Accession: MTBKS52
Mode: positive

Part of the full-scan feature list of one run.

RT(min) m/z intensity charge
0.83 116.038 3.1e1 -
0.86 320.972 1.8e1 -
0.88 118.092 3.9e1 -
0.88 131.056 2.0e1 -
0.89 166.920 1.4e1 -
0.93 189.045 2.7e1 -
0.94 115.043 2.4e1 -
0.94 143.041 1.6e1 -
0.95 414.054 3.7e1 -
0.95 448.184 3.5e1 -
0.95 128.043 2.1e1 -
0.96 776.121 3.8e1 -
0.96 1201.252 2.4e1 -
0.97 495.022 2.8e1 -
0.97 874.114 2.3e1 -
0.98 157.018 3.0e1 -
0.98 494.031 2.3e1 -
0.98 530.074 1.7e1 -
0.99 499.122 2.6e1 -
1.00 147.079 2.2e1 -
1.00 433.022 1.7e1 -
1.01 495.031 3.6e1 -
1.01 337.107 1.2e1 -
1.01 184.082 1.0e1 -
1.01 630.945 9.1e0 -
1.05 185.014 4.3e1 -
1.05 230.993 1.4e1 -
1.06 139.048 6.1e0 -
1.07 157.022 3.1e1 -
1.08 322.979 3.3e1 -
1.08 334.975 1.7e1 -
1.09 205.964 3.1e1 -
1.09 278.969 7.1e0 -
1.10 148.067 3.4e1 -
1.10 229.985 1.9e1 -
1.10 337.092 6.1e0 -
1.10 234.960 6.1e0 -
1.10 107.076 5.1e0 -
1.11 128.036 5.1e0 -
1.12 322.985 4.3e1 -
1.12 147.084 1.7e1 -
1.12 324.018 1.4e1 -
1.12 127.050 7.3e0 -
1.13 247.047 3.8e1 -
1.13 139.042 1.0e1 -
1.14 186.961 6.1e0 -
1.15 363.016 2.4e1 -
1.16 325.057 2.1e1 -
1.16 111.028 7.1e0 -
1.16 116.043 5.1e0 -
1.17 276.129 3.7e1 -
1.17 130.057 2.3e1 -
1.17 143.961 1.0e1 -
1.17 285.935 6.1e0 -
1.19 113.969 3.5e1 -
1.20 102.060 5.1e0 -
1.21 202.958 8.1e0 -
1.22 118.947 5.1e0 -
1.23 158.967 1.9e1 -
1.23 245.005 1.3e1 -
1.23 393.989 6.1e0 -
1.24 128.960 1.9e1 -
1.25 145.054 7.1e0 -
1.25 225.939 4.7e0 -
1.26 130.975 1.9e1 -
1.27 152.062 2.0e1 -
1.27 143.041 9.5e0 -
1.27 299.972 5.7e0 -
1.27 210.928 4.4e0 -
1.28 382.094 1.3e1 -
1.29 157.023 1.9e1 -
1.29 397.033 6.1e0 -
1.30 136.068 3.7e1 -
1.30 261.061 2.0e1 -
1.30 116.072 1.2e1 -
1.34 227.023 1.9e1 -
1.35 113.028 2.4e1 -
1.36 245.001 1.7e1 -
1.36 432.974 5.2e0 -
1.36 171.153 5.1e0 -
1.37 322.097 3.1e1 -
1.37 113.968 2.9e1 -
1.37 139.968 6.1e0 -
1.39 158.972 2.5e1 -
1.39 467.002 9.1e0 -
1.40 467.993 1.0e1 -
1.40 130.056 9.1e0 -
1.40 130.052 1.5e1 -
1.40 114.977 8.6e0 -
1.40 142.969 7.1e0 -
1.41 128.960 2.3e1 -
1.41 269.981 1.9e1 -
1.41 118.947 8.1e0 -
1.41 278.996 7.0e0 -
1.42 158.968 2.4e1 -
1.43 104.057 2.0e1 -
1.43 287.970 1.0e1 -
1.44 113.971 3.2e1 -
1.44 130.973 1.6e1 -
1.45 453.990 1.0e1 -
1.46 465.980 1.5e1 -
1.47 147.085 6.9e0 -
1.48 256.953 1.1e1 -
1.50 247.141 2.8e1 -
1.50 431.941 1.1e1 -
1.50 415.100 1.0e1 -
1.51 442.984 2.7e1 -
1.51 435.986 2.2e1 -
1.51 175.031 3.4e1 -
1.51 229.164 3.1e1 -
1.51 287.987 2.6e1 -
1.51 187.115 1.9e1 -
1.51 393.003 8.1e0 -
1.51 426.015 5.1e0 -
1.52 104.108 7.6e0 -
1.53 291.964 2.8e1 -
1.53 114.970 1.1e1 -
1.54 175.115 1.4e1 -
1.55 102.095 2.1e1 -
1.55 261.067 9.1e0 -
1.55 141.013 7.5e0 -
1.56 381.096 9.1e0 -
1.57 159.970 5.1e0 -
1.58 139.960 8.1e0 -
1.59 201.008 1.0e1 -
1.59 182.992 8.1e0 -
1.59 242.988 5.1e0 -
1.60 130.055 2.6e1 -
1.60 130.974 1.4e1 -
1.61 128.958 1.9e1 -
1.62 213.963 7.1e0 -
1.62 135.950 6.6e0 -
1.64 228.973 2.7e1 -
1.66 241.159 6.1e0 -
1.67 322.091 3.5e1 -
1.67 263.971 1.0e1 -
1.67 292.138 1.3e1 -
1.69 241.892 6.8e0 -
1.70 184.982 8.1e0 -
1.71 121.069 1.6e1 -
1.71 643.165 1.5e1 -
1.71 143.039 9.1e0 -
1.73 118.947 7.1e0 -
1.73 117.940 1.3e1 -
1.73 114.973 1.0e1 -
1.73 104.109 9.1e0 -
1.73 229.159 7.1e0 -
1.73 129.048 5.3e0 -
1.73 133.061 4.1e0 -
1.74 185.951 1.5e1 -
1.74 111.976 5.1e0 -
1.74 644.181 4.1e0 -
1.75 155.007 2.8e1 -
1.75 128.955 2.5e1 -
1.75 185.991 1.5e1 -
1.76 182.086 1.3e1 -
1.78 104.114 8.1e0 -
1.79 158.968 3.2e1 -
1.79 142.966 8.2e0 -
1.80 139.972 1.2e1 -
1.80 179.073 5.1e0 -
1.82 323.094 3.4e1 -
1.82 313.581 9.3e0 -
1.82 111.029 7.1e0 -
1.82 156.974 6.1e0 -
1.83 129.024 8.1e0 -
1.83 229.984 6.1e0 -
1.84 169.021 1.1e1 -
1.84 439.097 6.1e0 -
1.84 155.007 2.7e1 -
1.88 666.088 4.4e1 -
1.88 615.167 4.0e1 -
1.88 241.163 2.4e1 -
1.88 130.973 2.1e1 -
1.88 217.954 1.6e1 -
1.88 242.573 9.8e0 -
1.88 111.024 8.1e0 -
1.88 299.089 6.1e0 -
1.88 669.074 4.1e0 -
1.89 166.068 4.3e1 -
1.89 298.577 2.9e1 -
1.89 275.570 1.8e1 -
1.89 148.054 7.0e0 -
1.89 189.963 2.9e1 -
1.90 290.998 1.2e1 -
1.90 185.956 1.0e1 -
1.93 169.018 3.6e1 -
1.93 102.098 2.2e1 -
1.93 142.056 1.5e1 -
1.93 187.962 5.8e0 -
1.94 111.018 8.1e0 -
1.94 141.019 6.5e0 -
1.94 115.970 5.1e0 -
1.94 381.099 4.1e0 -
1.94 117.939 1.0e1 -
1.95 128.957 2.7e1 -
1.96 156.016 4.6e0 -
2.00 219.141 2.5e1 -
2.00 115.974 9.1e0 -
2.00 139.963 6.1e0 -
